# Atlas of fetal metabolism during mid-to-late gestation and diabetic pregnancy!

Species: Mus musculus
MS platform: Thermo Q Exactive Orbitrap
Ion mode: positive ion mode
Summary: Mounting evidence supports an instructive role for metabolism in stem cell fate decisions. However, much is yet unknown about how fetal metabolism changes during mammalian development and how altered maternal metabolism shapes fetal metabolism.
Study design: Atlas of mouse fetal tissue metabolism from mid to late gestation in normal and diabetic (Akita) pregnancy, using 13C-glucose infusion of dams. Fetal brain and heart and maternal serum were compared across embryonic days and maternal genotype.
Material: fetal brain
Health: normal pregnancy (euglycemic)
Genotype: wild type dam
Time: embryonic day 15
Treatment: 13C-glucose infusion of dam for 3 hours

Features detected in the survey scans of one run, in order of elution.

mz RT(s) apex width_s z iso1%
346.980 1001 2.1e4 189 - -
212.114 1001 2.0e4 52 - -
174.000 1001 1.9e4 206 - -
221.016 1001 1.4e4 288 - -
403.936 1001 9.3e3 175 - -
199.979 1001 6.4e3 160 - -
174.075 1001 4.3e3 35 - -
84.045 1001 4.2e3 31 - -
378.899 1005 1.3e4 206 - -
384.219 1005 5.7e3 38 - -
161.049 1005 4.9e3 90 - -
103.087 1005 4.6e3 52 - -
269.003 1008 9.2e3 188 - -
160.107 1008 5.1e3 42 - -
222.111 1008 4.2e3 21 - -
251.977 1012 1.9e4 206 - -
418.891 1012 1.6e4 202 - -
375.936 1012 1.6e4 227 - -
290.033 1012 1.3e4 288 - -
277.956 1012 1.0e4 185 - -
180.002 1012 7.2e3 170 - -
452.879 1012 6.5e3 174 - -
232.190 1012 5.2e3 24 - -
214.179 1012 5.1e3 76 - -
198.007 1012 4.7e3 24 - -
197.016 1016 7.2e4 223 - -
198.000 1016 3.6e4 237 - -
247.982 1016 1.3e4 209 - -
233.967 1016 1.3e4 209 - -
282.972 1016 5.9e3 181 - -
81.017 1016 5.3e3 35 - -
239.148 1019 5.8e3 45 - -
198.016 1019 5.4e3 101 - -
253.146 1019 5.1e3 103 - -
419.913 1019 4.6e3 41 - -
173.016 1022 1.6e4 178 - -
281.969 1022 5.5e3 112 - -
212.068 1026 1.3e4 14 - -
245.019 1026 9.6e3 185 - -
171.992 1026 8.2e3 24 - -
144.042 1026 7.2e3 212 - -
102.013 1026 6.7e3 201 - -
217.081 1026 5.3e3 100 - -
205.118 1026 4.9e3 59 - -
193.143 1026 4.5e3 96 - -
212.136 1030 1.7e4 55 - -
100.024 1030 5.3e3 167 - -
288.252 1030 4.6e3 41 - -
190.143 1033 6.6e3 278 - -
314.048 1033 6.4e3 227 - -
155.990 1033 5.4e3 139 - -
212.340 1033 5.2e3 20 - -
220.132 1033 5.1e3 48 - -
143.039 1036 1.6e5 247 - -
122.006 1036 5.1e4 312 - -
273.959 1036 5.0e4 202 - -
219.982 1036 4.4e4 198 - -
137.983 1036 4.3e4 302 - -
297.959 1036 3.7e4 216 - -
195.982 1036 3.3e4 170 - -
296.925 1036 3.2e4 156 - -
163.032 1036 3.1e4 302 - -
374.902 1036 2.6e4 192 - -
199.995 1036 2.2e4 170 - -
274.943 1036 1.6e4 202 - -
96.957 1036 1.4e4 305 - -
90.111 1036 1.3e4 309 - -
359.920 1036 1.3e4 170 - -
300.922 1036 1.2e4 188 - -
212.077 1036 1.1e4 164 - -
196.966 1036 1.0e4 160 - -
437.897 1036 9.6e3 157 - -
378.872 1036 8.6e3 132 - -
261.945 1036 8.5e3 258 - -
222.945 1036 8.5e3 205 - -
337.939 1036 8.1e3 174 - -
162.070 1036 8.0e3 250 - -
450.008 1036 7.9e3 136 - -
227.199 1036 7.7e3 157 - -
201.159 1036 7.2e3 69 - -
204.159 1036 6.9e3 86 - -
223.979 1036 6.6e3 143 - -
135.080 1036 6.1e3 97 - -
108.081 1036 6.0e3 96 - -
181.121 1036 5.9e3 114 - -
222.965 1036 5.9e3 14 - -
376.890 1036 5.8e3 27 - -
100.039 1036 5.8e3 234 - -
220.919 1036 5.6e3 79 - -
321.911 1036 5.5e3 93 - -
315.148 1036 5.5e3 27 - -
179.010 1036 5.2e3 66 - -
255.231 1036 5.0e3 31 - -
84.081 1036 4.7e3 31 - -
286.200 1036 4.7e3 52 - -
136.104 1036 4.6e3 55 - -
213.184 1036 4.6e3 31 - -
215.973 1040 1.1e4 166 - -
156.002 1040 9.1e3 149 - -
88.058 1040 5.2e3 69 - -
